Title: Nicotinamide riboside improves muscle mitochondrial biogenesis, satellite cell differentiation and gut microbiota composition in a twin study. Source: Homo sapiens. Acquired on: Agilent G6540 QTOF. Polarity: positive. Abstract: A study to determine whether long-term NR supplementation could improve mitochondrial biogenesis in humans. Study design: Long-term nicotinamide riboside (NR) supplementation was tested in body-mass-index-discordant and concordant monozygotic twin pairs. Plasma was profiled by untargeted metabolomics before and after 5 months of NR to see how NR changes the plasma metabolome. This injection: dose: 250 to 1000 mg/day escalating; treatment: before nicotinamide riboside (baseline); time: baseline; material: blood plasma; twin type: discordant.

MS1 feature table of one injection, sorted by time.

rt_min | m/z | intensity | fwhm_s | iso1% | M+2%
10.05 | 419.314 | 5.3e2 | 7 | - | -
10.07 | 556.442 | 4.1e2 | 10 | - | -
10.08 | 222.112 | 1.2e3 | 15 | - | -
10.09 | 125.070 | 6.8e2 | 10 | - | -
10.09 | 237.232 | 5.1e2 | 15 | - | -
10.09 | 227.176 | 5.0e2 | 5 | - | -
10.09 | 316.321 | 4.0e2 | 12 | - | -
10.11 | 123.084 | 6.7e2 | 9 | - | -
10.11 | 145.076 | 6.4e2 | 32 | - | -
10.11 | 135.065 | 5.1e2 | 4 | - | -
10.11 | 174.953 | 4.6e2 | 13 | - | -
10.12 | 336.324 | 1.1e3 | 10 | - | -
10.12 | 225.130 | 8.4e2 | 16 | - | -
10.12 | 208.133 | 7.6e2 | 22 | - | -
10.12 | 209.137 | 6.0e2 | 3 | - | -
10.12 | 325.200 | 5.2e2 | 17 | - | -
10.12 | 239.080 | 5.0e2 | 5 | - | -
10.12 | 157.133 | 4.1e2 | 13 | - | -
10.13 | 382.382 | 9.8e2 | 4 | - | -
10.13 | 113.133 | 4.7e2 | 6 | - | -
10.14 | 271.916 | 7.7e2 | 15 | - | -
10.15 | 149.023 | 1.1e3 | 59 | - | -
10.15 | 424.362 | 4.1e2 | 10 | - | -
10.16 | 123.055 | 5.1e2 | 26 | - | -
10.17 | 141.958 | 1.6e3 | 67 | - | -
10.17 | 295.214 | 9.8e2 | 6 | - | -
10.18 | 350.328 | 6.4e2 | 6 | - | -
10.18 | 340.348 | 4.9e2 | 3 | - | -
10.20 | 90.935 | 5.5e2 | 12 | - | -
10.20 | 369.381 | 4.2e2 | 4 | - | -
10.21 | 437.345 | 9.3e2 | 11 | - | -
10.21 | 754.618 | 4.5e2 | 23 | 50 | -
10.25 | 428.339 | 4.1e2 | 5 | - | -
10.27 | 165.112 | 8.7e2 | 10 | - | -
10.27 | 243.287 | 4.8e2 | 10 | - | -
10.27 | 209.139 | 4.5e2 | 10 | - | -
10.28 | 239.082 | 5.2e2 | 7 | - | -
10.30 | 392.288 | 2.3e3 | 126 | - | -
10.30 | 230.891 | 4.0e2 | 9 | - | -
10.31 | 340.352 | 5.8e2 | 5 | - | -
10.33 | 111.055 | 7.4e2 | 10 | - | -
10.33 | 199.131 | 7.1e2 | 5 | - | -
10.34 | 103.050 | 5.7e2 | 18 | - | -
10.34 | 675.670 | 4.6e2 | 5 | - | -
10.34 | 179.129 | 4.3e2 | 16 | - | -
10.35 | 279.159 | 7.3e2 | 8 | - | -
10.35 | 496.418 | 4.7e2 | 12 | - | -
10.35 | 422.327 | 4.2e2 | 21 | - | -
10.36 | 546.487 | 4.0e2 | 15 | - | -
10.37 | 309.227 | 1.4e3 | 26 | - | -
10.37 | 151.035 | 4.6e2 | 12 | - | -
10.39 | 437.347 | 1.2e3 | 10 | - | -
10.39 | 358.367 | 5.5e2 | 21 | - | -
10.40 | 150.112 | 4.3e2 | 7 | - | -
10.41 | 312.363 | 1.3e3 | 38 | - | -
10.41 | 123.054 | 6.8e2 | 4 | - | -
10.42 | 237.232 | 8.4e2 | 6 | - | -
10.42 | 225.134 | 5.6e2 | 5 | - | -
10.43 | 139.048 | 5.2e2 | 9 | - | -
10.43 | 209.135 | 4.8e2 | 7 | - | -
10.44 | 708.511 | 5.9e2 | 5 | - | -
10.44 | 369.385 | 4.4e2 | 13 | - | -
10.45 | 132.102 | 1.2e3 | 3 | - | -
10.45 | 226.179 | 5.8e2 | 4 | - | -
10.45 | 310.311 | 5.0e2 | 17 | - | -
10.45 | 924.018 | 4.2e2 | 13 | - | -
10.45 | 325.201 | 3.9e2 | 9 | - | -
10.45 | 413.268 | 3.9e2 | 10 | - | -
10.46 | 316.320 | 5.9e2 | 11 | - | -
10.47 | 212.149 | 5.0e2 | 4 | - | -
10.47 | 235.962 | 4.5e2 | 7 | - | -
10.48 | 225.129 | 6.7e2 | 3 | - | -
10.48 | 369.383 | 4.8e2 | 16 | - | -
10.49 | 227.176 | 6.1e2 | 16 | - | -
10.49 | 166.122 | 4.8e2 | 12 | - | -
10.50 | 251.186 | 1.6e3 | 40 | - | -
10.50 | 312.236 | 4.6e2 | 6 | - | -
10.51 | 90.935 | 4.4e2 | 23 | - | -
10.53 | 383.399 | 2.6e3 | 97 | - | -
10.53 | 340.353 | 4.4e2 | 10 | - | -
10.54 | 295.211 | 1.3e3 | 29 | - | -
10.54 | 196.153 | 6.9e2 | 9 | - | -
10.54 | 209.139 | 5.8e2 | 6 | - | -
10.54 | 223.218 | 4.4e2 | 6 | - | -
10.55 | 239.148 | 7.3e2 | 24 | - | -
10.56 | 273.253 | 6.5e2 | 10 | - | -
10.56 | 123.085 | 5.6e2 | 9 | - | -
10.57 | 142.097 | 6.8e2 | 13 | - | -
10.57 | 129.102 | 6.4e2 | 10 | - | -
10.57 | 393.289 | 4.1e2 | 10 | - | -
10.58 | 225.132 | 6.7e2 | 9 | - | -
10.59 | 271.916 | 6.4e2 | 17 | - | -
10.59 | 143.118 | 5.9e2 | 10 | - | -
10.59 | 312.239 | 4.1e2 | 10 | - | -
10.61 | 119.089 | 1.1e3 | 5 | - | -
10.62 | 193.143 | 1.2e3 | 25 | - | -
10.62 | 203.063 | 6.1e2 | 10 | - | -
10.62 | 195.185 | 6.0e2 | 10 | - | -
10.62 | 326.254 | 4.2e2 | 31 | - | -
10.62 | 310.233 | 3.9e2 | 8 | - | -
